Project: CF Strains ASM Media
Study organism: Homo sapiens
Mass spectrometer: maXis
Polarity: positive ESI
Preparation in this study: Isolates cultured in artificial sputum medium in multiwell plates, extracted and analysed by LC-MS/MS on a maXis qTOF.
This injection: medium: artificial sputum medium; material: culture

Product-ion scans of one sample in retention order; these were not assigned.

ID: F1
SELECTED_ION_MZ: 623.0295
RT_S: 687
623.029, 999
621.406, 437
621.369, 342
620.387, 162
620.349, 245
610.385, 185
558.016, 312
540.004, 976
495.250, 172
477.990, 359
455.993, 210
453.207, 200
434.964, 172
417.262, 167
416.968, 230
413.973, 162
394.761, 157
393.966, 210
351.959, 160
311.944, 170
284.813, 162
274.931, 157
265.274, 177
227.950, 167
175.069, 157
125.991, 162
103.008, 175
90.978, 172

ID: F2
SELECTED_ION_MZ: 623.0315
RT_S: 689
623.030, 692
620.364, 206
619.361, 248
608.401, 230
558.015, 370
552.324, 373
551.332, 435
540.995, 382
540.001, 999
495.270, 331
477.987, 316
475.996, 406
455.984, 262
416.964, 185
415.977, 295
415.017, 182
413.979, 194
395.964, 235
394.324, 212
393.965, 197
383.144, 203
378.963, 179
351.960, 215
328.852, 182
282.280, 185
262.254, 212
225.881, 191
85.881, 206

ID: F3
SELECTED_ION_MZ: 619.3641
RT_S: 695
619.365, 837
617.395, 301
616.563, 291
576.419, 268
569.751, 273
540.002, 999
477.982, 481
476.002, 268
456.994, 291
455.977, 398
422.869, 254
415.981, 504
412.009, 338
393.967, 264
391.990, 282
371.166, 259
294.247, 351
283.262, 351
282.279, 296
282.202, 273
262.251, 333
250.239, 314
243.936, 282
227.926, 282
186.123, 301
162.996, 254
158.968, 324
117.090, 268

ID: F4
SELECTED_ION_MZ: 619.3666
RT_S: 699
619.364, 815
617.412, 137
595.406, 154
558.025, 271
546.185, 171
540.007, 999
521.186, 147
502.340, 154
482.901, 152
477.989, 281
477.008, 159
413.976, 142
390.263, 149
352.936, 139
338.341, 209
333.947, 191
313.959, 142
289.939, 147
287.082, 166
286.955, 181
252.275, 152
249.900, 171
226.970, 137
181.083, 154
125.987, 147
120.023, 157
107.966, 149
87.043, 166

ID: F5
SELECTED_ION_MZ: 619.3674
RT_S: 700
619.372, 999
617.552, 206
617.430, 221
616.566, 293
573.356, 181
570.136, 177
540.007, 546
477.988, 546
476.995, 250
475.984, 348
467.358, 206
457.964, 239
455.989, 192
427.275, 181
413.976, 282
406.977, 170
391.420, 192
385.172, 224
375.966, 170
371.983, 221
354.952, 181
329.093, 188
288.992, 195
264.248, 177
262.241, 221
246.146, 188
227.984, 185
145.106, 192

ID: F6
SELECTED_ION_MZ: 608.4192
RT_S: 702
608.417, 999
605.395, 100
604.571, 106
602.164, 80
601.573, 78
564.555, 87
475.010, 98
465.286, 86
441.324, 89
415.317, 129
408.322, 93
399.234, 108
378.255, 78
356.073, 82
355.076, 89
343.161, 75
342.204, 91
313.104, 86
310.353, 78
264.271, 97
263.173, 86
249.184, 80
203.122, 77
200.124, 73
197.085, 109
148.953, 104
123.945, 82
123.121, 113

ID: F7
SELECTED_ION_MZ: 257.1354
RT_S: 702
255.128, 73
189.080, 81
188.070, 333
187.067, 103
186.053, 60
177.093, 68
177.016, 57
176.071, 41
175.062, 999
174.051, 60
158.058, 81
149.101, 91
148.980, 50
147.067, 213
146.057, 300
130.065, 154
119.082, 72
118.063, 85
116.052, 107
108.042, 59
104.046, 41
103.051, 59
79.051, 97

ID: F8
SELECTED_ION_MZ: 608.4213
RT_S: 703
608.421, 999
606.383, 62
596.388, 29
591.374, 27
547.572, 41
542.935, 39
533.320, 31
515.995, 28
505.210, 36
454.488, 44
382.995, 27
377.212, 29
354.369, 42
326.312, 30
324.333, 30
310.321, 39
297.284, 39
291.082, 27
289.111, 39
281.689, 44
280.260, 43
264.271, 27
255.204, 36
242.285, 29
197.074, 50
166.100, 35
165.090, 50
99.080, 37

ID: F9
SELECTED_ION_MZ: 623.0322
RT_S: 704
623.030, 999
621.427, 192
621.011, 221
620.363, 215
619.362, 342
558.019, 403
541.001, 381
540.008, 683
520.000, 202
477.991, 218
475.994, 469
415.973, 270
413.974, 192
401.338, 247
353.942, 208
351.974, 250
327.275, 215
323.152, 185
311.937, 257
287.942, 185
269.940, 195
259.125, 185
255.052, 202
228.987, 202
217.928, 199
147.076, 189
141.090, 189
80.948, 228

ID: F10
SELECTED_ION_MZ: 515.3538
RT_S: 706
515.351, 999
513.511, 119
513.406, 160
513.355, 111
512.511, 235
470.358, 144
470.320, 138
452.916, 114
447.807, 135
439.800, 108
437.007, 114
426.808, 146
382.793, 122
329.237, 125
329.205, 176
313.804, 119
307.818, 176
304.129, 146
301.113, 157
283.262, 116
267.222, 144
256.263, 279
245.108, 149
219.869, 171
184.893, 157
152.038, 152
135.005, 141
100.114, 187

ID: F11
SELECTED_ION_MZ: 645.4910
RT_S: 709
643.387, 179
608.424, 999
608.261, 110
607.312, 92
601.414, 133
583.660, 98
579.106, 102
577.503, 173
576.494, 312
499.850, 121
497.279, 119
481.222, 152
445.213, 96
387.103, 100
372.955, 92
372.149, 108
361.330, 144
353.180, 112
344.256, 100
327.236, 108
264.271, 106
232.937, 104
226.950, 96
212.081, 139
205.105, 104
158.964, 108
87.079, 121
81.066, 98

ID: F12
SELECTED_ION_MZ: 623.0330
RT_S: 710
623.029, 794
621.419, 171
621.360, 355
620.376, 328
573.341, 174
558.023, 199
541.010, 165
540.000, 999
515.674, 190
477.989, 475
474.988, 178
455.979, 192
435.965, 171
413.963, 187
367.141, 169
365.011, 205
351.957, 178
351.213, 183
338.339, 241
334.947, 247
333.991, 235
331.946, 451
330.216, 178
311.994, 190
290.933, 310
287.133, 169
242.947, 174
162.999, 165

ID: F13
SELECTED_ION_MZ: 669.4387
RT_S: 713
669.435, 999
666.619, 77
631.255, 87
624.466, 84
613.358, 74
546.476, 77
530.385, 126
503.371, 94
503.278, 90
474.313, 74
470.377, 107
439.368, 82
394.744, 92
371.160, 84
365.244, 90
357.178, 76
312.795, 71
312.289, 97
311.293, 115
289.091, 100
283.307, 74
265.280, 77
226.950, 89
197.113, 98
196.976, 89
185.898, 86
104.971, 126
97.100, 100

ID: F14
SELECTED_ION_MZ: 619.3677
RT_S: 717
619.371, 972
615.575, 306
614.352, 306
560.538, 239
558.017, 301
540.006, 661
539.849, 257
515.342, 252
505.339, 234
483.374, 270
478.400, 266
477.982, 999
476.000, 391
455.988, 702
432.970, 261
415.970, 248
411.308, 234
377.270, 239
354.942, 234
279.159, 292
275.716, 306
251.222, 270
236.127, 274
193.004, 261
158.961, 270
125.998, 292
118.000, 243
107.962, 248

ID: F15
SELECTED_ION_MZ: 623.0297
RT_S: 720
623.032, 999
620.721, 255
620.365, 543
619.370, 343
558.019, 610
540.009, 598
485.355, 221
477.988, 614
416.972, 226
415.964, 255
413.982, 276
411.985, 217
399.202, 263
362.925, 326
331.956, 242
316.211, 280
311.955, 213
311.295, 221
307.944, 251
290.732, 238
285.949, 234
282.278, 326
262.256, 355
213.014, 272
168.006, 318
140.960, 238
107.966, 251
87.041, 247

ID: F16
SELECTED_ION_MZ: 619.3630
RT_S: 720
619.362, 999
617.681, 203
617.474, 210
583.461, 252
574.469, 210
574.369, 214
558.017, 470
541.001, 222
540.003, 635
527.354, 210
477.993, 319
475.990, 443
453.297, 210
413.977, 225
393.963, 346
389.232, 218
361.189, 207
355.938, 203
354.937, 214
353.956, 210
331.954, 372
312.309, 315
274.937, 222
269.933, 203
255.067, 229
246.979, 278
171.058, 229
117.091, 225

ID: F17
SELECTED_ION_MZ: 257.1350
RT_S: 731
241.144, 126
232.208, 89
230.138, 84
214.083, 124
212.228, 77
202.086, 97
200.070, 91
189.083, 93
188.070, 188
186.057, 262
176.102, 106
176.071, 120
176.033, 97
175.062, 999
160.093, 87
159.114, 86
158.055, 98
147.068, 354
146.061, 286
144.080, 100
133.051, 87
130.062, 82
129.055, 91
119.076, 111
118.063, 126
104.048, 153
102.042, 82
91.059, 139

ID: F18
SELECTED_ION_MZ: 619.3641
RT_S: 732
619.367, 999
617.588, 192
617.504, 151
616.587, 157
610.106, 145
573.358, 200
560.236, 160
558.018, 418
540.002, 328
477.989, 282
475.993, 157
434.099, 174
413.971, 145
384.985, 157
360.336, 160
352.362, 186
327.224, 250
313.699, 145
309.114, 148
283.008, 192
269.941, 186
264.271, 160
254.985, 189
222.978, 160
207.958, 160
183.060, 192
181.948, 139
129.035, 160

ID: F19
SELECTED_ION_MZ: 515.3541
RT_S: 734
515.354, 999
513.512, 174
513.355, 132
512.495, 110
496.710, 108
496.480, 87
483.551, 103
473.281, 89
472.291, 132
471.803, 143
469.303, 103
457.143, 108
426.790, 110
389.259, 118
373.118, 89
345.133, 110
302.183, 188
283.259, 261
266.177, 82
257.269, 263
256.269, 235
252.951, 136
242.284, 118
219.056, 132
181.075, 85
143.077, 179
135.003, 150
46.986, 103

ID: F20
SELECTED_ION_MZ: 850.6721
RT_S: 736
850.669, 999
848.567, 145
847.713, 74
846.576, 74
807.600, 84
788.161, 88
782.565, 105
780.536, 82
763.505, 76
682.524, 126
661.908, 118
627.921, 80
621.530, 95
544.914, 74
517.951, 105
440.330, 99
440.155, 114
346.191, 95
291.210, 120
266.927, 76
233.170, 88
224.867, 92
207.995, 72
157.117, 124
101.093, 84
99.076, 114
88.898, 116
87.043, 93

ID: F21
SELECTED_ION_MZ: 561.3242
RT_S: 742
561.325, 999
559.517, 489
559.379, 553
558.459, 171
557.440, 171
543.444, 148
528.903, 136
521.423, 110
516.318, 151
515.328, 339
503.277, 110
483.268, 119
479.295, 122
419.195, 151
410.997, 110
400.109, 148
371.374, 148
339.151, 194
338.164, 110
310.314, 107
282.287, 197
272.126, 130
267.271, 142
243.031, 159
221.112, 203
191.023, 145
172.961, 116
132.988, 194

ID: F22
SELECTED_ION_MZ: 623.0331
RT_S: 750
623.031, 861
621.532, 173
620.373, 512
619.452, 295
565.490, 192
558.017, 440
540.004, 999
511.258, 195
477.990, 399
475.990, 430
457.990, 170
456.004, 289
455.191, 320
437.228, 204
414.030, 182
371.972, 179
353.952, 166
344.927, 170
339.280, 182
330.917, 163
311.945, 204
274.934, 198
265.944, 192
226.112, 207
221.109, 201
158.959, 179
140.006, 192
125.007, 229

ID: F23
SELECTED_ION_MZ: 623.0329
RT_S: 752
623.038, 999
621.363, 232
620.376, 615
619.602, 275
619.472, 221
613.268, 236
608.399, 232
558.068, 240
540.007, 534
478.995, 325
476.996, 356
455.691, 283
435.994, 232
393.968, 457
391.983, 252
355.376, 221
331.948, 279
311.169, 263
289.940, 290
287.949, 228
268.980, 213
257.789, 213
251.950, 244
229.159, 213
215.003, 228
203.998, 236
174.155, 294
107.965, 228

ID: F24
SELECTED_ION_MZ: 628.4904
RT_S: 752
626.312, 93
625.537, 93
625.401, 82
625.353, 154
625.315, 182
586.553, 119
570.388, 80
562.507, 113
562.454, 97
561.507, 522
560.562, 134
560.502, 999
485.324, 82
483.277, 106
482.298, 85
458.339, 134
369.354, 117
355.241, 113
327.073, 89
326.247, 93
319.212, 104
286.837, 91
264.257, 236
225.064, 119
221.141, 147
189.909, 100
147.067, 154
124.089, 106

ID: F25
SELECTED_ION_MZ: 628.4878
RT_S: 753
626.328, 80
625.891, 57
598.224, 58
571.362, 60
562.504, 80
561.571, 61
561.505, 599
560.938, 55
560.501, 999
559.977, 79
543.532, 63
494.507, 60
493.138, 75
477.235, 75
411.150, 66
388.174, 76
359.367, 63
353.187, 66
312.292, 64
283.259, 70
240.105, 80
226.962, 83
218.930, 75
216.923, 66
213.104, 63
175.038, 73
142.090, 117
137.064, 93

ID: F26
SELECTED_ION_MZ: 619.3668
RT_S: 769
619.365, 999
617.590, 298
617.386, 422
588.389, 275
582.536, 231
573.369, 262
560.498, 386
541.006, 235
540.005, 648
537.397, 213
503.330, 280
494.972, 213
478.992, 231
477.983, 581
477.000, 222
475.992, 266
455.985, 338
415.969, 475
384.997, 235
331.095, 400
309.953, 249
290.936, 324
282.273, 413
264.277, 204
224.956, 249
204.976, 293
182.032, 235
166.090, 262

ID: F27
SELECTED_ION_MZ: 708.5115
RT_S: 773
708.513, 108
666.464, 94
665.454, 208
665.135, 153
664.459, 709
663.453, 999
609.393, 116
609.223, 83
608.393, 784
607.390, 835
582.358, 86
565.519, 87
553.337, 97
552.390, 196
552.332, 449
551.393, 162
551.330, 981
503.281, 102
496.270, 259
495.334, 84
495.264, 604
387.305, 110
381.176, 83
283.259, 86
240.259, 103
157.075, 100
139.073, 87
90.978, 86

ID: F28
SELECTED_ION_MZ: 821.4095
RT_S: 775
819.469, 68
818.560, 91
760.471, 85
726.446, 71
706.534, 70
690.099, 93
689.439, 106
688.450, 89
687.448, 119
686.438, 999
685.434, 933
683.990, 88
645.382, 68
607.380, 172
592.399, 83
537.413, 78
535.388, 71
529.008, 89
476.284, 73
346.243, 96
280.819, 68
229.141, 104
184.068, 111
175.136, 106
161.106, 70
156.143, 121
156.117, 83
145.084, 106

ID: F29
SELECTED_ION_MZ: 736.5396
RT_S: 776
734.556, 466
733.501, 473
697.988, 375
697.471, 375
691.914, 428
668.537, 436
665.452, 346
664.457, 413
664.078, 338
663.447, 609
609.419, 421
608.399, 593
607.384, 781
602.504, 353
559.892, 556
551.335, 856
500.999, 368
497.286, 458
495.265, 436
475.286, 338
316.946, 368
185.083, 421
184.097, 458
184.074, 999
167.067, 421
164.006, 398
123.116, 466
120.968, 406

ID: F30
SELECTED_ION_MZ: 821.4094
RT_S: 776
762.505, 69
755.571, 57
687.484, 78
687.438, 158
686.601, 83
686.438, 999
685.594, 75
685.433, 819
685.241, 66
682.014, 54
681.335, 68
633.372, 72
603.461, 54
551.324, 57
497.269, 64
310.184, 62
301.707, 58
298.796, 64
203.122, 57
177.109, 68
162.096, 124
161.098, 75
160.134, 64
158.149, 100
158.120, 66
158.091, 62
156.138, 114
156.059, 77

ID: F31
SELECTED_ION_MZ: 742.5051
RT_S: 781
742.515, 203
740.517, 370
697.522, 134
687.469, 169
685.434, 439
674.605, 218
664.455, 195
663.453, 999
608.398, 316
607.391, 409
551.365, 134
551.323, 281
482.321, 143
425.302, 154
374.249, 136
344.256, 125
295.859, 205
287.191, 128
273.182, 154
262.171, 156
256.165, 123
233.173, 216
229.140, 158
221.121, 138
203.128, 143
117.091, 156
87.045, 154
84.041, 156

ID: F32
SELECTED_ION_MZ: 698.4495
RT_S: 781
698.457, 681
695.321, 624
694.622, 760
668.325, 659
664.489, 726
664.456, 999
663.445, 897
644.607, 488
611.878, 522
608.391, 488
559.021, 522
553.386, 522
470.336, 477
443.304, 738
415.210, 670
362.917, 534
345.229, 624
321.221, 556
319.209, 613
297.231, 568
283.258, 511
264.176, 590
235.155, 545
234.175, 681
204.128, 681
200.124, 601
172.125, 534
89.056, 522

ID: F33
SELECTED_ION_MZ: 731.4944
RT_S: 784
729.602, 39
729.466, 29
728.466, 48
705.449, 32
689.959, 32
689.469, 38
689.434, 36
688.573, 32
688.446, 294
687.663, 32
687.438, 999
686.436, 828
686.368, 29
685.432, 88
684.435, 40
673.495, 29
661.594, 55
660.589, 126
648.975, 32
607.386, 53
444.326, 30
423.777, 38
371.737, 36
296.245, 33
226.045, 33
184.071, 55
108.940, 29
87.039, 30

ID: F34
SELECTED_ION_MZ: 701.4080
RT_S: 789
701.407, 529
698.945, 103
564.498, 95
563.505, 168
549.820, 107
533.324, 99
521.264, 99
430.908, 103
379.048, 118
369.190, 154
369.002, 103
365.220, 130
362.929, 134
359.212, 91
317.878, 107
294.937, 101
270.976, 115
254.893, 154
243.937, 107
226.949, 361
224.915, 91
224.137, 118
184.070, 999
183.211, 99
158.962, 233
128.947, 116
93.089, 130
69.066, 101

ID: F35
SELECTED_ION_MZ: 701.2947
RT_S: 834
655.052, 66
645.018, 169
644.079, 98
644.010, 999
641.039, 52
632.727, 58
622.025, 54
615.036, 73
608.913, 61
607.232, 66
580.296, 69
573.750, 59
571.713, 84
571.119, 56
568.253, 89
567.803, 84
560.786, 69
527.376, 58
527.249, 66
500.297, 103
496.365, 76
496.267, 65
489.841, 66
484.413, 61
395.849, 55
334.950, 83
262.969, 78
107.970, 72
